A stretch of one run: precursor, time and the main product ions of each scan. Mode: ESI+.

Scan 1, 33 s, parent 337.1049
88.0396 7
140.9972 7
172.1006 6
175.0313 8
187.9030 6
201.1264 6
211.0515 7
244.8297 6
266.9030 6
281.1557 12
282.8641 9
286.9528 7
291.1578 7
313.9275 6
317.1660 11
319.0808 6
335.2879 7
337.1077 100

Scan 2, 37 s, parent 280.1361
83.0877 6
91.0548 16
93.0607 6
111.0853 7
116.0691 51
119.0512 12
120.0130 8
136.0749 100
142.0582 9
148.0472 8
150.0557 6
165.1142 8
223.0985 8
228.0586 6
263.2301 6
264.1243 6
270.9155 10
280.1367 7

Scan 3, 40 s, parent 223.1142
118.0656 8
119.0734 13
120.0777 8
158.0954 22
176.1066 100
177.1100 9
223.1154 9

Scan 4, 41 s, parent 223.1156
119.0747 12
158.0962 19
176.1073 100
177.1097 11
223.1154 5

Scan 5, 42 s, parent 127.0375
84.9585 34
85.9470 5
114.0383 8
116.0007 13
127.0382 100

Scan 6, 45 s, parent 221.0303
119.0741 15
158.0916 13
161.0979 5
176.1073 100
177.1117 10
197.0467 4
201.0461 4

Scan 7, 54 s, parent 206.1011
118.0636 8
132.0810 7
144.0792 10
145.0830 4
146.0589 35
147.0615 4
159.0933 8
170.0603 5
188.0696 100
189.0750 13

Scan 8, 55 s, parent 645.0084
154.0250 32
312.8348 36
356.3319 38
369.2744 44
390.0371 37
462.0720 40
473.4884 33
485.5570 38
491.0998 44
517.0896 29
528.9086 30
535.8512 32
539.7804 33
542.9183 32
544.0554 29
561.1896 32
611.1423 41
645.0115 100

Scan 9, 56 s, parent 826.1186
146.0553 5
160.0721 5
203.0486 10
205.0978 23
245.9362 9
414.4364 8
507.3066 7
540.0231 7
544.8953 6
591.4924 6
602.9984 6
621.9424 7
622.0288 100
623.0269 10
644.0131 7
646.4194 6
660.2267 5
669.6490 8

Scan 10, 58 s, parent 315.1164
105.0321 9
115.0393 11
133.1085 10
137.9998 10
140.9858 9
149.0591 100
150.0590 16
155.0815 9
163.1040 9
212.9921 9
224.9630 8
230.8949 8
249.0568 8
264.0508 9
277.1243 10
295.1361 12
306.3306 10
307.1816 8

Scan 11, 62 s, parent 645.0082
138.0566 22
235.7967 36
261.9699 23
289.9768 30
312.8980 21
382.8944 21
384.9674 24
400.4239 23
416.0601 32
462.5411 28
487.4861 22
489.1570 22
490.4140 30
520.0041 26
538.0093 36
551.6028 26
597.1944 23
645.0128 100

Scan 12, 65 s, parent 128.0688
82.0664 32
85.0258 37
86.0677 44
88.9524 53
88.9687 68
98.9866 53
102.9683 33
110.0615 47
114.0239 58
126.0296 60
128.0678 100

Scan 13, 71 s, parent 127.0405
84.9609 100
85.0508 5
86.9562 6
99.0404 10
102.9727 29
114.0066 9
127.0380 89

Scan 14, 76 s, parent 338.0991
93.0720 53
145.0600 84
164.8499 87
166.0896 53
179.0246 50
183.0521 66
208.0954 68
214.9894 71
231.8417 89
236.9676 53
250.8901 63
279.0475 55
282.0235 66
295.1942 74
316.1042 66
316.8801 100
320.1455 74
331.2046 61

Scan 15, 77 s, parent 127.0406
84.9594 61
85.9570 4
88.9529 5
91.0257 9
97.0286 8
102.9725 11
103.0445 10
108.0476 5
109.0285 14
120.0250 5
127.0397 100

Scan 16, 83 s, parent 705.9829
189.9489 9
249.9271 9
252.9274 8
331.2070 8
370.2004 9
387.9676 8
414.8339 8
447.5387 8
464.7926 9
484.8539 9
568.0466 9
621.9821 8
622.0615 12
628.8674 8
639.9973 10
644.0097 100
645.0273 13
705.9872 21

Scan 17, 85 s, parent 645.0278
244.9099 47
324.9561 50
356.1507 40
389.0986 42
408.9012 38
411.0114 42
442.4143 45
465.3892 40
474.0233 42
481.2948 38
481.9738 47
499.9160 40
556.8182 52
558.7955 60
602.0246 50
623.1919 42
626.7719 40
642.0211 100

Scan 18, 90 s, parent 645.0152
286.9849 24
332.8530 30
338.8259 24
368.8956 31
372.9644 24
378.4228 27
400.9549 31
444.3083 38
471.3453 35
482.0053 34
494.7458 31
520.0469 22
536.1460 29
550.1367 24
580.7404 25
597.8633 23
610.3085 36
645.0128 100

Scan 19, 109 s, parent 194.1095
135.0485 100
135.9408 37
136.1153 27
147.0353 38
151.0515 31
152.9652 27
154.9396 30
161.0441 28
165.0048 25
168.0860 28
168.9796 34
170.9742 30
171.0017 34
174.9898 24
176.9831 27
178.9758 30
183.0502 46
188.9797 25

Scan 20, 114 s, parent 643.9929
204.9606 74
272.9692 66
346.1064 68
347.1064 76
397.4443 76
399.7855 76
445.1484 87
464.9663 82
466.3433 100
471.5178 66
495.9069 76
500.8011 76
529.0736 71
561.3036 71
581.6349 82
586.3123 79
588.6127 74
626.3065 79

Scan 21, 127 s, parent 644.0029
204.0853 16
244.9744 8
265.8735 9
266.9479 7
277.0305 7
293.9430 8
355.0958 9
403.4605 9
415.2079 11
469.3989 7
490.4647 11
492.0164 7
554.8594 8
580.6087 11
582.4630 8
600.6503 7
604.9130 8
644.0076 100

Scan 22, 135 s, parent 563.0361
164.9163 4
229.1167 5
271.0321 12
293.0130 100
294.0164 13
295.0089 9
306.8970 4
311.0218 12
312.9863 4
326.9871 5
334.0400 4
344.9990 7
401.9796 4
514.3255 5

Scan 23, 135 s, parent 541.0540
92.0562 7
127.0602 7
156.0108 55
219.0209 7
221.8599 7
270.9634 7
271.0338 100
272.0334 21
273.0371 12
283.9779 7
363.0069 7
372.0512 7
403.1404 7
411.9700 7
428.7111 7
494.9587 11
502.9208 12
535.3653 10

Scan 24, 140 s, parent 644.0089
160.9941 8
317.8926 10
352.1003 7
366.9636 7
369.3647 7
418.1313 12
423.3639 9
432.9371 10
489.6749 8
496.9070 8
514.3381 9
524.3271 7
559.5902 8
598.2595 9
605.2579 8
637.9509 9
642.4980 8
644.0179 100

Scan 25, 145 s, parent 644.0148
192.0996 9
249.9835 7
254.9248 7
281.3116 10
383.4718 8
395.2370 7
413.1931 9
422.1536 7
448.5475 10
468.9973 7
476.7720 12
528.2055 11
530.1921 7
546.5472 10
549.8376 11
609.2732 9
636.3098 8
644.0099 100

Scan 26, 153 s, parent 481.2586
119.9719 7
140.0707 8
161.0148 8
170.0576 6
213.7657 6
215.1408 7
260.9220 6
265.0523 7
288.8781 9
293.1850 7
314.9338 10
339.2109 8
366.2310 6
367.7440 8
414.9079 7
436.9672 7
449.6595 7
481.2559 100

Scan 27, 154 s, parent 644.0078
210.9140 8
281.1289 6
296.0895 9
316.1005 9
334.0664 7
413.9966 9
461.0391 7
493.1180 8
496.9490 7
499.0301 8
512.9301 7
515.0143 7
551.9734 10
583.1913 7
591.4454 13
602.0225 9
609.1462 8
644.0154 100

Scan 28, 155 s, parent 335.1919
121.9881 18
142.0943 21
142.1208 100
185.9844 20
191.1033 19
198.9813 21
209.9302 19
232.9550 19
257.0525 26
283.8916 25
292.3509 29
293.2191 19
313.2063 21
318.0366 17
323.3941 18
324.0730 17
330.8978 19
335.1914 35

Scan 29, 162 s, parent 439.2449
119.0485 16
120.0520 10
131.0027 12
147.0450 100
148.0457 12
160.0665 10
204.1053 59
205.1047 14
218.1126 11
221.1246 29
274.1925 12
275.1708 10
292.2037 59
293.2037 25
331.2139 14
376.9433 12
396.1112 10
400.0562 9

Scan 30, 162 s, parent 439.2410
89.1078 6
119.0478 7
147.0459 64
176.0931 6
204.1015 100
221.1299 10
235.9275 9
248.8410 8
275.1775 18
289.0376 7
292.1641 10
292.2038 82
293.2011 8
362.7415 10
420.7628 7
421.2104 6
427.9063 6
439.2434 40

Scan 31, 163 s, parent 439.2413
119.0489 7
147.0443 70
148.0464 5
171.2173 6
201.0490 8
204.0997 56
205.1071 11
221.1302 17
256.0619 5
274.1879 10
275.1744 17
276.1751 7
291.0679 8
292.2005 100
293.2077 28
320.2047 6
437.1104 5
439.2457 52

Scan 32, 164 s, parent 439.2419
119.0463 24
147.0437 63
148.0456 11
201.0539 20
203.1173 15
204.1009 61
205.0815 11
221.1297 15
256.0633 12
275.1783 21
292.2014 100
293.2015 10
323.0880 12
336.0027 11
346.0469 10
354.3989 9
423.1664 12
439.2470 18

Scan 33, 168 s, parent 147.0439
91.0554 4
116.9981 5
119.0506 20
120.0546 5
122.0192 6
124.0166 16
130.0074 4
130.0859 6
147.0420 100

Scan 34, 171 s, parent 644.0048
197.0627 6
219.8347 7
261.0287 7
282.0301 7
291.2161 10
327.1810 6
374.0587 6
393.9748 7
443.1611 8
512.0861 7
524.0195 6
546.3142 6
576.5780 7
579.2266 7
622.0207 12
623.1746 6
641.0018 7
644.0103 100

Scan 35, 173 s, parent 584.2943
147.0438 49
148.0464 11
164.1060 38
165.9513 10
179.0735 9
200.1286 13
204.0945 10
254.1116 9
256.1414 8
318.9405 8
384.2195 14
413.1211 8
420.1308 12
420.2593 11
517.6526 9
530.2670 42
531.2732 10
584.2941 100

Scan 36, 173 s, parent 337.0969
105.0318 24
116.9877 20
120.0829 22
121.0824 19
140.9840 19
147.0742 21
157.0174 18
158.0953 34
176.1058 100
207.0643 20
235.1121 24
250.9910 19
251.0874 19
254.9445 19
293.9269 21
299.9352 23
307.9975 19
335.1968 28

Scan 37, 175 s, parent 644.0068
208.9346 8
400.8278 9
443.1511 9
480.2778 7
481.0971 7
494.3018 9
515.8719 10
549.6348 9
562.3757 8
594.0523 7
600.5544 7
602.0330 9
614.2820 13
617.1080 9
640.9929 12
641.2247 8
641.5127 13
644.0090 100

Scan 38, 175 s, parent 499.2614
81.8878 25
105.8918 25
116.0830 29
130.0612 20
133.0631 30
140.0656 22
145.0289 67
177.0567 99
218.1030 20
234.1103 59
236.1255 24
277.0172 34
322.2114 74
364.1554 37
380.0633 27
392.0425 21
496.3158 24
499.2665 100

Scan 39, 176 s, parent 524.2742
127.0853 10
145.0298 11
147.0431 39
178.0549 18
234.1133 14
275.1720 13
288.9442 9
313.2218 11
348.1165 9
348.2250 17
378.2290 12
408.1256 9
421.8344 9
428.1924 9
453.2739 10
488.0633 12
498.4930 10
524.2785 100

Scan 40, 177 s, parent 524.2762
119.0413 12
128.1058 23
177.0532 47
186.1292 11
204.0992 13
223.9013 9
234.1131 16
345.0793 11
348.2289 23
378.2385 20
405.8531 10
431.9828 12
435.9315 9
436.8139 9
441.1801 9
473.9100 11
499.1112 9
524.2701 100

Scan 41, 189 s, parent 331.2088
99.9836 8
122.0174 9
149.0598 18
150.0615 10
154.0171 7
187.1805 9
240.9189 7
264.8653 8
281.0894 9
290.2468 9
291.0541 8
296.9692 8
307.9300 13
311.9568 10
313.1740 10
320.0137 10
329.1507 9
331.2074 100

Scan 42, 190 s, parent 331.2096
84.0788 7
115.0797 8
142.9524 6
157.0157 6
164.9849 6
191.9847 9
209.1390 8
220.0436 11
226.0723 6
240.9705 9
271.1656 9
272.9149 6
293.1420 6
298.9247 6
307.9968 11
317.9225 9
329.1912 26
331.2091 100

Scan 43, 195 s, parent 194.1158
104.0892 7
107.9568 7
126.9741 6
134.9449 7
135.0453 19
136.0479 8
155.0023 9
169.9478 10
172.0370 7
172.9558 5
172.9794 6
176.0305 8
182.1151 7
183.0119 8
192.0472 10
194.1190 100

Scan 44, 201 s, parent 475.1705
85.0628 9
134.9882 9
228.9481 11
272.1490 11
286.0348 10
296.0238 11
299.1415 100
300.1393 14
318.0416 9
320.0364 10
347.0726 10
362.1261 12
370.4510 9
397.2325 11
432.9738 9
436.9983 12
459.2283 9
475.1772 34

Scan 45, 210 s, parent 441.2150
145.0282 39
147.0433 12
177.0537 100
177.9806 6
178.0630 12
179.0615 16
230.9517 6
249.1290 7
251.0288 8
253.9065 7
265.1537 67
280.9476 7
300.0186 12
359.2543 6
360.9445 6
419.6990 7
422.1845 7
439.1282 6

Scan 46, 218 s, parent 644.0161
137.0300 11
210.1265 10
224.0978 10
255.2150 9
325.2164 9
396.3565 10
413.0242 9
429.5148 10
446.0506 10
457.0327 9
471.0098 10
526.4310 10
531.4824 10
569.3705 11
582.7379 9
606.3192 10
627.8096 10
644.0117 100

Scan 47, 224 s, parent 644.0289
108.0429 76
304.9460 84
393.1819 79
403.9758 76
436.8533 87
464.9931 87
490.3539 100
503.3355 90
503.8241 87
520.2324 82
520.7970 79
521.2441 97
578.1572 76
602.0341 100
613.0767 87
622.0129 84
638.6059 90
642.3681 90

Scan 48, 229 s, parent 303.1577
137.0637 3
145.0640 5
151.0403 21
151.1140 2
152.0475 2
159.0825 2
177.0883 2
179.1034 2
187.0790 3
191.0690 5
199.0793 2
205.0829 2
211.0786 2
231.1080 2
256.0169 2
269.0847 2
294.9250 2
303.1577 100

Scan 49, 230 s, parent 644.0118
102.0539 13
224.9428 11
337.1099 15
337.1949 9
371.1667 10
389.3354 9
429.2936 10
452.9453 13
470.8734 11
497.0664 9
504.8767 10
548.1342 10
557.0648 13
593.7817 12
597.5477 10
629.2815 10
638.0571 9
644.0121 100

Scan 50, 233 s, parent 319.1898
115.9629 4
116.9970 4
121.1015 5
132.1338 6
140.8974 3
147.1146 3
165.0547 31
166.0618 4
166.0897 3
195.0179 3
215.1046 8
227.9898 6
240.9840 4
250.9337 3
255.0616 4
268.9968 3
299.9512 4
319.1905 100

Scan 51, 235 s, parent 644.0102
110.0847 7
119.0870 7
195.0185 7
252.0559 7
271.0018 7
307.9021 7
328.2047 7
361.2890 6
374.1084 11
378.0068 6
385.9198 8
445.1288 7
475.9093 7
531.8867 10
565.1497 7
584.6646 8
605.4155 8
644.0143 100

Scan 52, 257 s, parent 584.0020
80.0560 14
87.0463 10
89.0597 65
102.0680 30
124.0801 43
131.0723 10
133.0861 100
146.0925 28
155.0997 32
166.0907 24
168.1102 10
177.1124 56
188.0986 13
199.1243 12
210.1182 11
221.1386 27
254.1411 10
265.1652 10

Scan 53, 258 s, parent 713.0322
80.0567 15
87.0455 27
89.0597 79
102.0689 27
117.0902 11
124.0798 32
133.0867 100
146.0938 24
155.0980 14
164.0909 10
168.1034 10
177.1131 58
196.0845 14
199.1223 11
210.1147 17
221.1385 36
279.8425 15
584.2780 11

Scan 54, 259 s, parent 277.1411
99.9966 11
131.0086 9
147.0463 6
158.9933 8
159.9222 6
170.9968 6
173.0138 9
185.1306 8
187.1078 8
199.9822 10
213.0063 6
229.9955 18
234.7766 9
265.0213 7
273.9843 8
275.1323 10
275.1858 6
277.1406 100

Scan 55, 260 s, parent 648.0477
80.0560 16
89.0601 82
102.0673 16
124.0820 57
133.0854 77
144.0782 41
155.1003 16
166.0927 25
168.1056 24
177.1109 100
196.0902 12
199.1256 26
210.1135 20
212.1406 19
221.1354 22
243.1495 15
265.1428 12
278.1512 12

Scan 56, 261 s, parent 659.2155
80.0554 22
87.0458 18
89.0606 64
102.0681 31
117.0889 9
124.0806 31
133.0866 100
144.0781 9
146.0947 14
155.1003 10
168.1061 18
177.1120 63
178.1188 10
210.1171 13
212.1393 9
221.1376 13
232.1299 11
657.2050 9

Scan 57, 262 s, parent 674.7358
80.0547 36
89.0602 85
102.0668 40
117.0885 20
124.0821 36
133.0858 100
134.0883 28
144.0770 19
146.0941 30
166.0897 35
168.1061 36
177.1137 53
188.1010 21
199.1248 26
212.1289 25
221.1316 23
243.1561 21
279.8213 20

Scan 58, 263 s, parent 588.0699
80.0545 36
87.0462 22
89.0588 100
102.0681 17
124.0808 20
131.0704 18
133.0859 98
146.0950 21
155.0994 42
168.0813 12
177.1123 38
188.1019 19
221.1380 37
241.1383 11
297.1202 14
406.7895 11
547.3353 10
585.8118 12

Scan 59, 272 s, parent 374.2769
145.1008 8
147.1159 4
159.1166 7
171.1155 5
185.1329 5
199.1484 7
213.1643 10
227.1429 4
227.1793 4
239.1780 10
245.1549 7
254.2012 8
273.1849 5
337.2527 8
355.2635 100
356.2650 33
357.2737 4
374.2801 12

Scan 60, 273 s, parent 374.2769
119.0864 6
159.1177 5
185.1281 5
199.1474 7
213.1643 6
227.1837 5
239.1797 9
245.1530 5
273.1803 5
319.2427 5
337.2525 9
355.2626 100
356.2660 36
357.2649 6
374.2759 7

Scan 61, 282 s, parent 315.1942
85.0320 16
133.0674 11
149.0594 52
171.0882 17
175.0687 11
183.0819 10
185.0847 11
189.0944 9
196.0831 10
213.1276 20
221.8855 9
239.1178 16
273.1511 27
274.1436 10
275.2426 9
285.0675 9
291.1302 12
315.1928 100

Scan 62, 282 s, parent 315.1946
85.0271 5
97.1020 6
120.0001 5
131.0526 4
149.0587 29
150.0624 15
159.0777 4
168.8676 4
229.1033 5
241.0407 4
246.0401 6
257.1644 5
259.0844 4
272.1426 5
273.1458 9
294.0789 5
302.0863 4
315.1957 100

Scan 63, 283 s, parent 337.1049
99.9829 4
132.0007 3
155.0332 3
169.0768 3
227.1237 4
239.0884 3
258.9281 4
272.9208 5
286.1293 3
295.1905 4
297.9649 3
302.0206 4
302.9872 3
305.1501 4
315.0880 4
319.9819 4
335.1926 5
337.1032 100

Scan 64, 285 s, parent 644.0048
144.0771 12
297.0099 13
332.1053 11
391.6818 11
463.1131 9
557.9999 9
579.1522 9
582.0144 14
585.3345 13
590.5725 9
597.0491 13
599.9713 8
613.0209 10
613.6199 10
616.9794 9
619.9662 9
640.1068 14
644.0127 100

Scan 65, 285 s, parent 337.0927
124.0092 72
128.0648 59
134.0253 51
152.9861 72
169.0434 56
191.0450 46
216.9956 80
226.9373 64
253.0414 69
260.0370 100
267.9778 67
273.9231 74
290.9020 56
293.2110 77
306.1762 87
317.0164 51
322.0265 62
333.0013 54

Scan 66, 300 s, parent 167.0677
76.9300 4
84.9601 100
95.0491 10
102.9703 12
120.9917 5
121.0290 6
124.0816 5
125.0784 6
125.9832 16
128.0233 4
143.9972 37
144.0312 6
149.0602 9
162.0070 18
167.0696 25

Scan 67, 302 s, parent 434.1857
119.0857 100
120.0887 14
129.0550 8
135.0796 42
136.0837 9
144.0233 5
161.0933 7
175.0430 7
233.0738 10
281.1355 16
282.1404 7
300.1127 40
303.1220 10
367.1475 40
368.6552 5
415.2131 28
416.2208 8
434.1867 10

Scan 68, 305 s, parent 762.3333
212.1236 4
239.1170 4
241.1364 11
271.1462 5
287.1384 9
299.1385 100
300.1438 29
343.1653 4
368.8174 4
475.1724 91
476.1710 23
477.1801 7
627.6539 4

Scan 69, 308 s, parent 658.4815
115.0700 11
117.0904 100
133.0844 13
147.0804 10
173.1157 10
175.1316 64
176.1360 11
180.1002 10
233.1745 40
235.1730 10
254.1415 9
254.9976 9
291.2175 9
299.1405 19
341.1205 9
349.2614 13
536.2449 15
658.4775 10

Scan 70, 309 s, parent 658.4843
117.0904 85
118.0028 12
118.0949 17
175.1311 100
176.1358 10
209.1153 15
233.1746 85
234.1803 14
252.1183 11
286.0266 10
291.2072 17
349.2520 20
373.1703 11
378.0020 11
407.2940 15
415.2891 15
615.5659 10
646.8126 16

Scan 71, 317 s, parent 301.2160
106.0847 35
129.0707 50
141.1246 56
150.1353 58
152.0060 42
156.9754 35
187.1138 94
198.9904 40
214.9031 58
228.9925 54
240.0868 46
261.9751 65
272.0717 40
277.0602 38
281.2686 42
282.2614 42
284.3015 100

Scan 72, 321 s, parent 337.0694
96.0872 64
135.0718 59
190.9597 62
193.0388 80
203.9475 67
225.0473 77
229.1106 59
238.8760 56
250.9419 80
258.8628 51
265.1285 100
269.9223 51
271.0164 85
309.0565 51
313.2030 69
314.1540 59
316.1404 59
335.2210 92

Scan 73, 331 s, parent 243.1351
80.9482 6
108.0955 9
128.9862 5
133.9622 5
140.1115 7
148.0989 10
183.1023 5
185.1558 8
192.0033 5
194.0302 6
198.1576 9
201.0098 9
226.1758 6
231.0852 9
243.1365 100

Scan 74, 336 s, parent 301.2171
95.0690 5
95.0839 5
150.8933 4
161.0957 5
175.1076 7
185.0420 4
190.1180 4
194.9389 4
252.2686 7
253.2758 7
264.2621 4
266.2492 5
266.2813 5
271.9344 4
282.2803 100
283.2791 11
284.2973 14
301.2208 9

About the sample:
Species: Homo sapiens
Mass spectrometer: impact
Extract: ethanol-water (9:1)
Clinical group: healthy
Method: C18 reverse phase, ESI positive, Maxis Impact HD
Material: feces
Time: day 6
Title: Malawi Legume Study
Accession: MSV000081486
